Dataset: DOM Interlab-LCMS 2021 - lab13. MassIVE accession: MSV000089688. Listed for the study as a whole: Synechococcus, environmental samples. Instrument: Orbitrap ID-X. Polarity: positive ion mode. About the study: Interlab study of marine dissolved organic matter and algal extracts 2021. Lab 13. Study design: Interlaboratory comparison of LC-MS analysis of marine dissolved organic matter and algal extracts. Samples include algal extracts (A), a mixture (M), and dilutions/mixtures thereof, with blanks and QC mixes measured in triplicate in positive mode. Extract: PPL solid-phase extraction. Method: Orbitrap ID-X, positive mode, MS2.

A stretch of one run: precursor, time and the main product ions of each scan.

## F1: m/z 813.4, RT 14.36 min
173.5 | 0.219 / 173.6 | 0.070 / 239.5 | 0.068 / 313.6 | 1.000 / 314.6 | 0.238 / 465.7 | 0.049 /
539.8 | 0.138 / 540.8 | 0.061 / 552.1 | 0.386 / 553.1 | 0.258

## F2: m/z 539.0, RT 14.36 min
173.5 | 0.072 / 281.6 | 0.100 / 282.6 | 0.288 / 282.6 | 0.114 / 283.5 | 1.000 / 283.6 | 0.354 /
284.5 | 0.229 / 299.6 | 0.108 / 300.6 | 0.142 / 539.1 | 0.310

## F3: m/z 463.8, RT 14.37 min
173.5 | 0.078 / 173.5 | 0.104 / 229.4 | 0.106 / 230.4 | 0.077 / 243.4 | 0.098 / 244.4 | 0.125 /
298.6 | 0.059 / 463.8 | 0.060 / 463.8 | 1.000 / 463.8 | 0.057

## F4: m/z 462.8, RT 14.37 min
73.1 | 0.311 / 131.2 | 0.083 / 229.4 | 1.000 / 230.4 | 0.152 / 243.4 | 0.950 / 244.4 | 0.167 /
259.4 | 0.433 / 273.4 | 0.151 / 297.6 | 0.506 / 298.6 | 0.085

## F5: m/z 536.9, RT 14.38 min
97.2 | 0.013 / 173.5 | 0.045 / 225.3 | 0.019 / 261.0 | 0.012 / 281.6 | 0.431 / 282.6 | 1.000 /
299.6 | 0.423 / 520.0 | 0.017 / 536.9 | 0.253 / 536.9 | 0.023

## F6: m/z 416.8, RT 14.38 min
107.2 | 0.160 / 133.2 | 0.160 / 147.2 | 0.181 / 210.4 | 1.000 / 219.4 | 0.208 / 287.5 | 0.865 /
288.5 | 0.146 / 304.5 | 0.799 / 360.6 | 0.371 / 416.8 | 0.153

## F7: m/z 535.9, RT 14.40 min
89.1 | 0.020 / 113.6 | 0.017 / 173.5 | 0.036 / 173.5 | 0.111 / 199.3 | 0.017 / 225.3 | 0.094 /
225.7 | 0.017 / 280.5 | 0.019 / 535.9 | 1.000 / 535.9 | 0.115

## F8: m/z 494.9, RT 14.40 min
89.1 | 0.027 / 95.2 | 0.020 / 109.2 | 0.018 / 133.2 | 0.018 / 135.2 | 0.047 / 283.5 | 1.000 /
284.5 | 0.235 / 477.9 | 0.038 / 494.8 | 0.037 / 495.1 | 0.086

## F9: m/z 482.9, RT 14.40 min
89.1 | 0.702 / 130.2 | 0.071 / 133.2 | 0.559 / 173.5 | 0.071 / 177.3 | 0.152 / 239.4 | 0.054 /
283.5 | 1.000 / 284.5 | 0.148 / 465.8 | 0.068 / 482.9 | 0.066

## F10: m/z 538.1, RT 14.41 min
163.2 | 0.042 / 281.6 | 0.328 / 282.6 | 1.000 / 283.5 | 0.057 / 283.6 | 0.206 / 299.6 | 0.351 /
300.6 | 0.073 / 341.6 | 0.035 / 537.9 | 0.041 / 538.1 | 0.367

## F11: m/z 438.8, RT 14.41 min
89.1 | 0.523 / 130.2 | 0.061 / 133.2 | 0.434 / 151.2 | 0.041 / 177.3 | 0.068 / 195.3 | 0.043 /
239.4 | 1.000 / 240.4 | 0.068 / 357.5 | 0.045 / 421.8 | 0.059

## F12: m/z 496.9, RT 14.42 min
89.1 | 0.698 / 133.2 | 0.460 / 134.2 | 0.045 / 173.5 | 0.106 / 177.3 | 0.171 / 239.4 | 0.040 /
283.5 | 1.000 / 284.5 | 0.141 / 479.9 | 0.044 / 496.9 | 0.072
